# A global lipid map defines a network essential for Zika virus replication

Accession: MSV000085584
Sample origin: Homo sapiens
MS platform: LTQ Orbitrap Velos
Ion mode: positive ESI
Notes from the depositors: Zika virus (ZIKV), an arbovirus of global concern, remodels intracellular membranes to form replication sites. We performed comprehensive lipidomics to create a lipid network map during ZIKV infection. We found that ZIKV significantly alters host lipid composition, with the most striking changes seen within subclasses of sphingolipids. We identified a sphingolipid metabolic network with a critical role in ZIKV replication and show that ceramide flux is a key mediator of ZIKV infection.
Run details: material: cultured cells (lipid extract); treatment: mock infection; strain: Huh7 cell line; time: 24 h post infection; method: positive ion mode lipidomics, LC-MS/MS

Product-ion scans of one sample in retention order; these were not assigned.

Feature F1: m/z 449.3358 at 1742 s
strong (>30%): 141.0890 142.1511 289.0340 290.1330 291.1973 391.1572 431.2923
medium (5-30%): 85.1094 143.0825 308.1302

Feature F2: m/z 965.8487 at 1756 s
strong (>30%): 599.5532 683.6171 709.6096 711.6403
medium (5-30%): 571.5020 597.4600 625.5226 681.6236 684.6058 710.6285

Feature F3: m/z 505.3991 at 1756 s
strong (>30%): 420.0450 445.2340 446.7235 447.3559 463.1360 487.5194 488.3339 496.7709 497.3940
medium (5-30%): 423.2527

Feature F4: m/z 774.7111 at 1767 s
strong (>30%): 184.0732
medium (5-30%): 92.8949 243.8625 283.7216 343.0011 369.3507 442.9724 684.0802 684.5432 695.1249

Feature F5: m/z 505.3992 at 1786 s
strong (>30%): 421.1842 437.1188 445.1584 447.1011 463.2022 488.2119 497.4689
medium (5-30%): 419.3799 448.0199 487.4372

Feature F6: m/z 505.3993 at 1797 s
strong (>30%): 445.2069 447.0831 463.3602 469.3335 487.3929 488.3081 496.9791
medium (5-30%): 423.1586 438.0972 464.2038

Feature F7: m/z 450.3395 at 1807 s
strong (>30%): 301.2874 369.1649 383.1667
medium (5-30%): 368.2755 390.3640 391.2977 392.1938 393.0449 432.2936 433.3764

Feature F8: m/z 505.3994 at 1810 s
strong (>30%): 423.1489 437.1565 447.0856 487.2091 488.4257
medium (5-30%): 339.1436 355.2777 362.7997 461.1792 463.2654

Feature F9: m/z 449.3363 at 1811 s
strong (>30%): 141.1356 142.1460 288.9589 290.2486 291.2621 308.2728 309.2729 381.0641 391.3914 431.3033

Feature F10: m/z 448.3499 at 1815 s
strong (>30%): 85.0907 141.0632 142.1068 289.0805 290.1089 308.1388
medium (5-30%): 99.1323 100.1381 307.1903 381.1003

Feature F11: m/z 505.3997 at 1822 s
strong (>30%): 437.0742 447.0449 487.5651 488.4276
medium (5-30%): 255.1719 329.2583 354.9506 423.1979 445.2837 478.4130

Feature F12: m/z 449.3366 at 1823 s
strong (>30%): 141.0826 142.1202 289.2333 291.2048 366.9861 380.9742 391.1183 431.3754
medium (5-30%): 309.2707 389.2142

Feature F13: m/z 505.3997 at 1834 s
strong (>30%): 420.1621 437.0872 445.1617 446.2638 447.1368 487.5704 488.3627
medium (5-30%): 253.0716 421.2604 423.0829

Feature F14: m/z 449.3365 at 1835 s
strong (>30%): 141.1357 142.1509 289.2694 290.2091 291.2723 309.2440 380.8765 391.1068
medium (5-30%): 389.3634 431.3095

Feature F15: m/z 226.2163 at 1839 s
strong (>30%): 86.0786 166.1257 208.1711
medium (5-30%): 141.1767 154.0289 158.9903 167.1994 180.1354 184.0100 209.2494

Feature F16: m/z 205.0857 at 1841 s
strong (>30%): 145.9820 159.9981 205.0894
medium (5-30%): 95.0861 102.0018 146.9124 187.0666 187.1197

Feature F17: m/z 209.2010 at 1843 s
strong (>30%): 139.1103 149.0040 167.1324 182.2130 191.0039
medium (5-30%): 100.1328 153.1479 166.1400 192.1257 206.1509

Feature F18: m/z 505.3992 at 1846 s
strong (>30%): 423.2156 436.9928 438.1160 445.0861 447.1111 487.5282
medium (5-30%): 420.0705 421.2970 424.1843 463.1548

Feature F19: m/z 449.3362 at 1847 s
strong (>30%): 99.0790 142.1107 289.1354 290.1288 291.1532 309.2957 367.0211 380.9435 391.1241 431.3422

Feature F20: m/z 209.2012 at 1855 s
strong (>30%): 139.0845 149.0108 167.0496 191.0369
medium (5-30%): 152.0177 153.1302 166.2054 189.8506
weak (<5%): 140.1698 192.1575

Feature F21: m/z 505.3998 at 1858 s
strong (>30%): 423.1137 437.0396 447.1240 487.4027
medium (5-30%): 355.0044 447.9146 459.3188 463.2163 465.1506 488.3928

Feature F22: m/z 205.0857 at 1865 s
strong (>30%): 145.9818 146.9120 159.9982 205.0885
medium (5-30%): 162.1272 164.9124 203.0749

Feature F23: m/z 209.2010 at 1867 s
strong (>30%): 139.0885 148.9801 166.9587 182.1822 190.9988
medium (5-30%): 152.0911 153.1985 192.2346
weak (<5%): 151.1699 206.2270

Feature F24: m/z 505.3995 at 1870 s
strong (>30%): 420.9373 437.0279 446.0118 447.1576 469.1397 487.4314 497.0389
medium (5-30%): 423.2024 444.9301 458.9503

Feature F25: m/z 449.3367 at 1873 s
strong (>30%): 141.1678 290.2211 291.1936 308.2665 367.0941 381.0282 391.2136 431.2199
medium (5-30%): 285.0056 309.2474

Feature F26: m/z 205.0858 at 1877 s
strong (>30%): 145.9826 159.9981 162.1277 205.0897
medium (5-30%): 107.9898 110.0983 123.0536 144.9049

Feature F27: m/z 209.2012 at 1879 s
strong (>30%): 139.1353 149.0340 167.1697 191.0511
medium (5-30%): 192.1546
weak (<5%): 121.9816 136.1403 151.8076 163.0085 173.2074

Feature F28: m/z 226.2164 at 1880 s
strong (>30%): 140.1479 141.1682 166.1914 167.1766 208.1916
medium (5-30%): 142.0793 159.0464 169.1985 185.1188 209.2370

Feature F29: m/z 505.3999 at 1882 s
strong (>30%): 421.2451 423.1005 437.0746 438.0490 447.1288 462.9906 487.4542
medium (5-30%): 329.3288 446.1249 488.4834

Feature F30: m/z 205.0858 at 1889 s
strong (>30%): 145.9825 159.9984 162.1278 205.0877
medium (5-30%): 107.0742 176.8828 181.9779

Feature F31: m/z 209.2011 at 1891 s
strong (>30%): 139.1006 149.0044 167.0444 182.2204 191.0201
medium (5-30%): 100.0994 149.8834
weak (<5%): 109.0939 136.0565 173.1271

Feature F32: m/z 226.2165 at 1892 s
strong (>30%): 155.1037 166.1614 167.1731 208.0916
medium (5-30%): 137.1216 141.1797 168.2180 180.1045 181.0123 209.2036

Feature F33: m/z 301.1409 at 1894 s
strong (>30%): 170.9596 245.1002
medium (5-30%): 172.9370 219.0623 222.9174 240.2870 242.2590 243.0931 255.2695 283.0401

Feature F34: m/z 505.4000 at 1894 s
strong (>30%): 355.0982 423.0773 437.0603 447.1678 448.3481 487.3626 488.3876 497.2166
medium (5-30%): 240.9901 420.0811

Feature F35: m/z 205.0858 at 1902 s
strong (>30%): 145.9820 146.9124 148.0156 159.9986 162.1276 205.0884
medium (5-30%): 109.0939

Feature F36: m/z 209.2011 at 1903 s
strong (>30%): 139.0939 148.9707 166.8839 182.2039 191.0050
medium (5-30%): 100.1096 150.9924 152.1650 192.0284
weak (<5%): 126.0487

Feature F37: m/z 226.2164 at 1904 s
strong (>30%): 86.0978 141.0932 166.1313 167.1797 208.1887
medium (5-30%): 140.1664 154.0522 155.1852 168.1956 209.1912

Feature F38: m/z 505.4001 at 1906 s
strong (>30%): 329.1653 423.0479 437.0871 446.9755 463.1598 488.4509
medium (5-30%): 355.0066 424.0101 445.3413 446.1638

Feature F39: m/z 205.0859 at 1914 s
strong (>30%): 145.9821 159.9984 162.1271 205.0898
medium (5-30%): 148.0306 199.1963 202.8688

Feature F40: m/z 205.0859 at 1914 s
strong (>30%): 149.1106
medium (5-30%): 146.8431 160.0034 187.1831
weak (<5%): 145.1451 161.1249 164.0813 188.1133 195.0271

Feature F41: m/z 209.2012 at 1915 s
strong (>30%): 139.0943 149.0138 167.0241 182.1247 191.0190
medium (5-30%): 124.1622 153.1864
weak (<5%): 150.1028 181.2006 192.0915

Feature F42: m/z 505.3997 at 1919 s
strong (>30%): 355.0677 419.9255 423.1433 437.0916 447.1113 463.2124 487.5482 496.7605
medium (5-30%): 420.9843 488.3039

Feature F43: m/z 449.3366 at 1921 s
strong (>30%): 142.1253 290.1816 291.1557 299.0801 308.2786 309.3327 367.1313 381.0104 391.1588 431.3687

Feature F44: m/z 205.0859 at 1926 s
strong (>30%): 134.0979 145.9822 146.9116 159.9981 162.1273 205.0886
medium (5-30%): 121.1006

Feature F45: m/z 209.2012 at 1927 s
strong (>30%): 139.0622 148.9866 167.0031 182.2312 191.0257
medium (5-30%): 110.1255 122.0845 126.0567 153.1499 166.1534

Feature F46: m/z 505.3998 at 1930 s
strong (>30%): 423.0519 437.0611 445.1909 447.1076 487.5012
medium (5-30%): 420.0295 448.1527 463.2202 469.5340 488.3477

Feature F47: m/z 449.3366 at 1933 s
strong (>30%): 141.0945 142.0686 289.2625 290.2487 291.2534 309.2895 367.0781 380.9897 391.1005
medium (5-30%): 431.3332

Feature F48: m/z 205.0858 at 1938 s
strong (>30%): 132.0210 133.1071 145.9824 146.9122 159.9980 162.1272 205.0893
medium (5-30%): 92.9424

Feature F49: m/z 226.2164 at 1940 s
strong (>30%): 86.0836 166.1255 167.0807 208.1126
medium (5-30%): 140.1800 141.1799 154.2037 155.1700 168.1198 209.1794

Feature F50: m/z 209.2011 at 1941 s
strong (>30%): 139.1259 149.0522 167.0829 191.0390
medium (5-30%): 153.1946 192.0126
weak (<5%): 122.1585 126.1447 168.0117 181.2155

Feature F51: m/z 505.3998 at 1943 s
strong (>30%): 423.0461 436.9825 445.1783 447.1435
medium (5-30%): 354.9749 420.1031 438.0500 446.0823 463.2228 487.4450

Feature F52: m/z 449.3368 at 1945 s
strong (>30%): 141.1204 285.0345 289.1197 290.1472 291.2269 309.2087 380.9051 389.1240 391.1582 431.2778

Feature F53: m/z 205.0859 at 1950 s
strong (>30%): 145.9823 159.9979
medium (5-30%): 97.0828 138.0261 162.1272

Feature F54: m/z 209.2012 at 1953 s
strong (>30%): 139.0963 149.0330 167.0693 182.2228 191.0778
medium (5-30%): 153.1445
weak (<5%): 124.1611 126.0978 150.1423 173.2214

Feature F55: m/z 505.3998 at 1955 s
strong (>30%): 355.0413 423.0998 437.1291 446.9905 487.4549 488.1672 496.8168
medium (5-30%): 423.9939 445.1028 445.7575

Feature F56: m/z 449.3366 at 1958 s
strong (>30%): 141.1859 142.0627 289.1250 290.1135 291.2078 308.1918 367.1274 380.8982 388.9868 391.1075

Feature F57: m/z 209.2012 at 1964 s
strong (>30%): 139.0166 149.0517 167.0232 182.1632 191.0424
medium (5-30%): 100.1073 166.1524
weak (<5%): 69.0662 153.1718 192.2094

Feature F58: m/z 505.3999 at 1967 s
strong (>30%): 423.0767 437.1248 447.0876 487.2417 488.3090
medium (5-30%): 329.3249 421.0673 445.0793 459.1078 496.9553

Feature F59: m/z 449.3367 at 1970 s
strong (>30%): 141.1852 290.2537 291.2229 367.0670 381.0621 389.3093 391.2500 431.3022
medium (5-30%): 343.2338 433.1178

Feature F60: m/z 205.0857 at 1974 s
strong (>30%): 145.9822 159.9983 205.0892
medium (5-30%): 131.8745 142.8614

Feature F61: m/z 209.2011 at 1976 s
strong (>30%): 139.1085 148.9764 167.0712 182.1837 191.0274
medium (5-30%): 139.8497 153.1161 192.1350
weak (<5%): 166.1425 167.9601

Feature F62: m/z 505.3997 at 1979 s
strong (>30%): 329.3392 369.1458 421.0894 423.2431 437.1054 446.2509 447.2008 463.2013 487.4205 488.3405

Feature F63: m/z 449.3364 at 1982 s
strong (>30%): 141.0168 142.0333 290.1049 291.1922 366.9665 380.9132 431.4560
medium (5-30%): 289.0742 309.2743 391.1081

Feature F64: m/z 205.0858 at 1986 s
strong (>30%): 145.9832 159.9979 162.1273
medium (5-30%): 100.1392 127.9013 143.1746 146.9127

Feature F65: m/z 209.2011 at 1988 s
strong (>30%): 139.0840 149.0292 167.0908 182.2104 191.0538
medium (5-30%): 152.0289 190.1905
weak (<5%): 126.1410 192.1335 206.1852

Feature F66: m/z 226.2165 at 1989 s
strong (>30%): 86.0938 141.1534 166.1913 167.1179 208.1502
medium (5-30%): 140.1751 162.8184 180.1901 184.1308 209.2441

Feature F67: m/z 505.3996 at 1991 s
strong (>30%): 423.1704 437.0476 447.0078 487.2299
medium (5-30%): 355.0570 448.1117 459.7155 463.1990 488.3960 497.5523

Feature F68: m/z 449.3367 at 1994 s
strong (>30%): 141.1645 289.2857 290.3280 291.2758 363.0986 367.0384 381.0091 391.2754 431.4692
medium (5-30%): 285.1045

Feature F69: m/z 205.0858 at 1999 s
strong (>30%): 146.9118 159.9978 205.0890
medium (5-30%): 104.9661 110.9513 116.1188 136.9416 142.0295

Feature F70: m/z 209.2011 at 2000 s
strong (>30%): 139.0701 148.9753 167.0822 182.1762 191.0018
medium (5-30%): 152.1779 153.1769 166.1859 192.1374
weak (<5%): 150.0663

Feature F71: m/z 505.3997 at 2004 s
strong (>30%): 355.0878 423.1239 437.1673 447.1118 448.1817 488.4394
medium (5-30%): 329.3783 420.2252 463.1652 478.3805

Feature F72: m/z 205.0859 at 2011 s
strong (>30%): 145.9824 146.9128 159.9980 162.1276
medium (5-30%): 105.8829 166.9353

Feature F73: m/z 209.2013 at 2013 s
strong (>30%): 139.1039 148.9925 167.0493 182.2368 190.9940
medium (5-30%): 153.1549 192.0529
weak (<5%): 140.0220 150.0966 206.1731

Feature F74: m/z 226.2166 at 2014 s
strong (>30%): 100.1099 141.1387 158.9220 180.1573 208.1853 209.2442
medium (5-30%): 127.1473 145.0516 150.1716 194.1980

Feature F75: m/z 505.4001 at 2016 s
strong (>30%): 421.1169 423.0607 437.0834 447.0784 447.9815 463.1527 487.3783 496.8973
medium (5-30%): 329.2439 424.0603

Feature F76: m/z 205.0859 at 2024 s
strong (>30%): 145.9829 146.9118 159.9978 162.1277
medium (5-30%): 174.1149

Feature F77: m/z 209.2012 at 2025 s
strong (>30%): 139.0777 149.0224 167.0543 182.1898 191.1502
medium (5-30%): 153.1510 166.1827
weak (<5%): 126.1369 180.9194 192.1183

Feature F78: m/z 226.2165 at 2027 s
strong (>30%): 72.1057 86.0908 140.1012 166.1635 167.1196 208.0325
medium (5-30%): 141.0717 154.1135 155.1517 209.1273

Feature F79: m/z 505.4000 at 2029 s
strong (>30%): 420.8508 423.1000 436.9062 447.0588 463.1359 487.4639 488.4405 497.1533
medium (5-30%): 424.0731 438.1260

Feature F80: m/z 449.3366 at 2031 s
strong (>30%): 141.1105 289.2732 290.2352 291.1798 309.1109 367.0675 380.9116 391.1395 431.3367
medium (5-30%): 142.1578

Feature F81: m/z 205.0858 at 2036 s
strong (>30%): 145.9827 159.9982
medium (5-30%): 162.1269 186.2145

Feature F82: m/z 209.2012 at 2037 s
strong (>30%): 139.0336 148.9456 167.0892 182.2164 191.0897
medium (5-30%): 126.1179 153.1931 192.2450
weak (<5%): 124.1068 206.1238

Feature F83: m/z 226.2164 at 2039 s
strong (>30%): 100.1025 140.1853 141.1390 166.1633 167.1650 208.1697
medium (5-30%): 123.1346 159.0270 169.2152 209.1691

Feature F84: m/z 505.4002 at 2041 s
strong (>30%): 421.1451 423.0383 436.5050 437.1985 445.3511 446.2012 447.1123 463.0892 487.4155 488.4120
